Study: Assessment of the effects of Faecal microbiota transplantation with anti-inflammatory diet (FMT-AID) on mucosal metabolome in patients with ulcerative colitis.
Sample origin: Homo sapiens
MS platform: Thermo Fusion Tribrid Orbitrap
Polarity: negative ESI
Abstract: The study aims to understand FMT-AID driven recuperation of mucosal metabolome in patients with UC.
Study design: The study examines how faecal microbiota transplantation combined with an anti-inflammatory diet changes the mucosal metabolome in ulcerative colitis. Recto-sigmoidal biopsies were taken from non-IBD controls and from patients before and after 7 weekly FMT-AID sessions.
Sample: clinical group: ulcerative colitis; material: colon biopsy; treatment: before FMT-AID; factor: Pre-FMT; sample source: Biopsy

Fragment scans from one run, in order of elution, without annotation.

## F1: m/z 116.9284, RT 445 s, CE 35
116.9279[937]; 100.9254[38]; 99.9252[999]

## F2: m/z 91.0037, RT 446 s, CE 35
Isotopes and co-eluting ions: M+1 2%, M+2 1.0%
87.8596[781]; 87.4462[838]; 73.3978[999]; 64.5358[788]; 61.8152[802]; 57.9074[839]; 52.4928[825]; 51.8746[915]

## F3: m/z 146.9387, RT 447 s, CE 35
102.9313[229]; 100.9329[75]; 91.9550[56]; 79.0193[54]; 61.9879[999]

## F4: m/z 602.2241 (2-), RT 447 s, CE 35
814.0806[101]; 608.2410[253]; 602.2172[999]; 593.2130[140]; 587.2128[138]; 578.1873[363]; 464.1880[257]; 395.8948[100]; 244.1047[128]; 240.1368[103]; 187.0830[105]; 180.0653[236]; 173.4715[125]; 173.4637[188]; 148.8065[153]; 148.7989[190]; 148.7899[307]; 148.7816[196]; 148.7737[119]; 123.9566[109]; 113.0349[120]; 96.0084[341]

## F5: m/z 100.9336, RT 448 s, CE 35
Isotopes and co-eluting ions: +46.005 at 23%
94.9710[924]; 90.4166[942]; 84.2630[833]; 80.0050[999]; 68.4712[891]; 62.6383[876]; 54.1640[759]; 52.5988[942]; 50.5069[789]

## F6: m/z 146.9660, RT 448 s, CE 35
105.8621[45]; 102.9481[77]; 102.9314[270]; 100.9330[59]; 100.9252[77]; 61.9879[999]; 56.9962[48]

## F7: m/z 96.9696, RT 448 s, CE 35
79.9568[714]; 78.9585[999]

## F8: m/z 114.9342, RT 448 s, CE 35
114.9333[999]; 97.9307[991]; 82.4657[106]; 71.2314[88]; 67.5731[87]; 64.9967[80]; 64.4472[92]

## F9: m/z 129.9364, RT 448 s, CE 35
88.0400[174]; 79.6295[89]; 73.8589[97]; 72.7740[88]; 61.9879[999]; 61.0052[114]; 59.1603[106]; 54.4192[90]

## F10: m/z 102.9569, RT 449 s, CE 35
97.9888[829]; 74.2030[858]; 69.8529[999]; 58.5127[880]; 55.5690[897]

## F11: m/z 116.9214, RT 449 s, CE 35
100.9254[43]; 99.9252[999]

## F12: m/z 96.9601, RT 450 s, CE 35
96.9595[999]; 79.9568[369]; 78.9585[592]

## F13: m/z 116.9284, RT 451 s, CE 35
116.9278[980]; 100.9253[46]; 99.9252[999]

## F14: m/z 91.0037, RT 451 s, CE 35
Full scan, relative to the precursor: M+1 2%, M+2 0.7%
84.7860[913]; 76.6578[862]; 64.0474[902]; 61.1194[999]; 60.8154[899]; 57.6530[944]; 55.2163[897]; 55.1760[906]; 54.4741[854]; 50.0156[999]

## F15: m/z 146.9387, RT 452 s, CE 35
143.9613[57]; 122.9586[48]; 102.9481[90]; 102.9314[346]; 100.9250[77]; 89.0238[66]; 71.9596[62]; 61.9879[999]; 61.0543[52]

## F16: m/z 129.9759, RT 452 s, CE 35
88.0396[138]; 61.9879[999]; 53.9314[82]

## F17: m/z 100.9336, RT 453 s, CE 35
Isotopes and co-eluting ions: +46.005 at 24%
89.7260[999]; 73.1985[984]; 71.3751[878]; 65.9289[913]; 63.8307[915]; 59.6760[894]; 55.7610[843]; 52.0004[850]

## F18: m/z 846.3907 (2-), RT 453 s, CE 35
952.4088[178]; 846.3835[999]; 837.3790[373]; 836.8801[235]; 679.1704[182]; 513.1381[166]; 402.2120[222]; 384.2028[194]; 339.1669[336]; 225.0872[327]; 224.1392[194]; 181.0974[693]; 173.4660[346]; 145.0972[167]; 145.0610[185]; 128.0342[202]; 115.0509[776]; 113.0712[311]; 109.0161[537]; 97.0401[220]; 96.0084[264]; 73.0402[197]

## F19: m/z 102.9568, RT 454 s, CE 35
101.0956[894]; 100.9689[666]; 100.0127[811]; 100.0071[726]; 96.1115[584]; 95.0405[688]; 95.0005[649]; 93.9088[646]; 91.8661[745]; 88.9384[711]; 82.0610[805]; 73.9825[740]; 73.0197[766]; 72.0769[739]; 71.9604[823]; 71.9397[999]; 67.9716[752]; 67.8832[746]; 57.9532[769]; 56.0836[759]

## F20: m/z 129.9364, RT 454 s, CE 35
99.8831[86]; 88.0398[229]; 87.8975[86]; 63.0199[87]; 61.9879[999]; 59.0231[97]

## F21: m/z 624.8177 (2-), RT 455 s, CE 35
668.4644[161]; 624.8148[299]; 609.8069[532]; 602.8019[162]; 594.8036[417]; 587.7954[999]; 573.2895[166]; 572.7913[932]; 550.7731[315]; 535.7726[709]; 482.7468[167]; 369.1891[152]; 236.1006[144]; 228.0974[163]; 173.4719[190]; 173.4644[220]; 154.8102[155]; 147.6775[150]; 128.0344[204]; 124.1879[144]; 60.9871[143]; 54.2231[156]

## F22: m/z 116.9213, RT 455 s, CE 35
100.9254[34]; 99.9252[999]; 73.0290[31]

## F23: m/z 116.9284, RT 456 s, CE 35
116.9278[872]; 100.9253[40]; 99.9252[999]

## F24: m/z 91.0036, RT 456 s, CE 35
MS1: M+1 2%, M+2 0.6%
77.4117[914]; 69.7747[815]; 59.0681[870]; 56.4937[999]; 53.2750[825]

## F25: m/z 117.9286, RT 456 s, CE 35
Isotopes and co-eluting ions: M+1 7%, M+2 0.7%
117.9280[999]; 101.9293[46]; 101.9235[83]; 100.9253[950]; 99.9251[102]; 90.9353[35]

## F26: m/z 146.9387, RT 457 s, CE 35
129.1124[56]; 125.8399[55]; 102.9480[112]; 102.9313[299]; 100.9329[54]; 100.9254[58]; 91.1017[45]; 61.9879[999]

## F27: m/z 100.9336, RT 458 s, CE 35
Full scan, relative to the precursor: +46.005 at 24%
87.0404[822]; 66.9792[857]; 66.0499[999]; 53.9121[839]

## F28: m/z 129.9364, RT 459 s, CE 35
123.8343[75]; 88.0398[164]; 61.9878[999]

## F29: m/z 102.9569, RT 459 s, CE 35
94.8982[999]; 82.9757[722]; 79.6575[726]; 75.7813[801]; 70.4817[682]; 67.6454[665]; 66.6781[596]; 62.4401[670]; 61.0140[717]; 56.2546[636]; 52.4111[666]; 52.1986[646]; 50.4772[593]

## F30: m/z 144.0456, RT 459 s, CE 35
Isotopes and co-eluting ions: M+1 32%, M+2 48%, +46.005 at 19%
144.0447[999]; 131.0319[59]; 106.1220[51]; 99.9252[81]; 72.9888[51]

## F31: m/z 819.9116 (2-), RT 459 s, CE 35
1451.5536[137]; 1197.6002[137]; 1167.6118[137]; 873.0289[123]; 836.7466[136]; 819.9045[999]; 810.8970[412]; 710.3616[604]; 227.0752[136]; 173.4656[327]; 148.8167[180]; 148.8084[244]; 148.8001[280]; 148.7917[416]; 148.7839[279]; 148.7745[255]; 148.7665[203]; 127.0505[191]; 126.3255[125]; 96.0084[390]; 61.0076[130]; 52.5242[148]

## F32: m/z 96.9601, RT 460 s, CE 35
96.9595[999]; 79.9568[364]; 78.9585[617]

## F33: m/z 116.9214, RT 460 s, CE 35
100.9254[47]; 99.9252[999]

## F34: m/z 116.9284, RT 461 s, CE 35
116.9278[903]; 100.9253[48]; 99.9252[999]

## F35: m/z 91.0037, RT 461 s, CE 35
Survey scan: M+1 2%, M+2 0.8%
68.8350[837]; 65.3841[912]; 64.5700[999]; 51.6706[807]

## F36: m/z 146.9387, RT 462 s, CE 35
102.9314[278]; 100.9248[57]; 61.9879[999]

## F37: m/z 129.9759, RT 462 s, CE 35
113.0281[81]; 88.0398[143]; 61.9879[999]; 57.0822[93]

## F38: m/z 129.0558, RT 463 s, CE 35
126.9443[44]; 113.9255[44]; 111.8782[47]; 106.0556[45]; 98.9386[999]; 97.9305[52]; 85.0290[62]; 82.0988[46]; 61.0578[46]

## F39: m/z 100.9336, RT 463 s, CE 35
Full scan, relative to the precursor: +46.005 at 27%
95.8376[999]; 85.9145[798]; 55.8834[876]; 54.1950[909]; 53.6160[824]; 53.4877[760]; 50.3364[719]

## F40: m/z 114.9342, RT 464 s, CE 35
114.9335[749]; 97.9307[999]; 77.8951[81]; 55.0319[67]

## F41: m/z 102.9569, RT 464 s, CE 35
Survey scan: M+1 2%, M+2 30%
70.6618[994]; 64.2540[999]

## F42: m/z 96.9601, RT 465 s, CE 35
96.9595[999]; 79.9568[364]; 78.9585[609]

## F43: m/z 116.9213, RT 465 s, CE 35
100.9254[45]; 99.9252[999]

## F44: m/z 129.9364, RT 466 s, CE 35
111.9936[96]; 97.8929[88]; 88.0397[266]; 61.9878[999]

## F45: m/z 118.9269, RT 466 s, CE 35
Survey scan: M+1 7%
118.9261[748]; 101.9236[999]; 67.0482[149]; 52.0608[170]

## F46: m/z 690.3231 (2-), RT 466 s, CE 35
1320.0344[67]; 1120.1221[70]; 1078.8855[71]; 781.0766[62]; 690.3144[999]; 668.3047[106]; 616.2188[66]; 568.2505[75]; 365.4193[60]; 279.7196[65]; 187.1070[62]; 173.4685[205]; 155.0014[60]; 148.8067[91]; 148.7982[114]; 148.7896[219]; 148.7810[165]; 148.7726[123]; 148.7644[111]; 128.0346[90]; 122.5060[73]; 86.6426[59]

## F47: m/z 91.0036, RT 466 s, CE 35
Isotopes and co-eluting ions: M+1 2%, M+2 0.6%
81.4882[999]

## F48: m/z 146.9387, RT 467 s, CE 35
143.9939[48]; 102.9313[266]; 100.9323[58]; 90.1206[41]; 78.9994[45]; 61.9879[999]; 53.0812[44]

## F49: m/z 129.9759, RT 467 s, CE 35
88.0397[201]; 71.9767[97]; 71.0950[79]; 61.9879[999]

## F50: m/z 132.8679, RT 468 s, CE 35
132.8671[326]; 115.9200[999]; 115.0031[37]; 111.0933[35]; 102.9372[103]; 102.9314[285]; 100.9330[647]; 99.9252[242]

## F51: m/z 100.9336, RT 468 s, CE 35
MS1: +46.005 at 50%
87.5198[999]; 71.0306[803]

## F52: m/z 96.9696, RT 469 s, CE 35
79.9568[610]; 78.9585[999]

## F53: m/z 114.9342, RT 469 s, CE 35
114.9333[944]; 97.9308[999]; 93.3607[117]; 85.5191[93]; 71.1639[81]; 68.0161[83]

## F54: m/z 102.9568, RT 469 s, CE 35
86.4191[899]; 79.5615[999]; 79.1754[816]; 78.7922[912]; 64.5990[825]; 61.1545[800]; 60.0897[794]; 58.4954[919]; 51.4974[791]

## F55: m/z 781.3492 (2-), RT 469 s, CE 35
1093.4225[242]; 814.7886[197]; 802.7033[216]; 781.3399[999]; 772.3323[245]; 596.7365[197]; 352.2718[219]; 282.1318[217]; 225.0871[350]; 213.4741[218]; 189.8452[200]; 181.0967[300]; 173.4660[486]; 133.1202[203]; 129.0659[385]; 116.8089[202]; 113.0714[336]; 109.0161[298]; 99.4921[200]; 96.0083[333]; 75.6285[216]; 62.8582[194]

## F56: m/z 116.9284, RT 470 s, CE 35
116.9279[941]; 100.9254[43]; 99.9252[999]

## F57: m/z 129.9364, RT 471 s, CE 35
118.2992[85]; 101.2275[79]; 88.0398[209]; 76.1501[77]; 61.9879[999]; 58.8245[81]; 51.3956[86]

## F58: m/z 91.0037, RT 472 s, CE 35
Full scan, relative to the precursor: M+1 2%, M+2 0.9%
72.7356[944]; 59.7025[944]; 55.0592[907]; 50.1764[999]

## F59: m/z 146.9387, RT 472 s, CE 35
117.0125[57]; 102.9480[132]; 102.9371[99]; 102.9313[234]; 100.9255[62]; 71.9738[51]; 61.9878[999]

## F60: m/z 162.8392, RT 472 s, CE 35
162.8382[999]; 125.7739[113]; 109.1306[160]; 97.1100[110]; 94.7466[137]; 84.7566[115]; 81.7820[118]; 66.1650[120]; 60.3622[135]; 51.4924[108]

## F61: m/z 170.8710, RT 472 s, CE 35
140.8988[31]; 127.0756[59]; 126.8803[999]; 102.9560[81]; 78.9584[62]

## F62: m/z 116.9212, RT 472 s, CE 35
100.9252[47]; 99.9252[999]; 73.0289[33]

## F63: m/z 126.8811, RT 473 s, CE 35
120.4596[879]; 95.6142[750]; 80.3199[836]; 73.8173[999]; 67.1051[741]; 62.5310[934]; 60.5624[724]; 60.3704[779]; 58.0408[789]
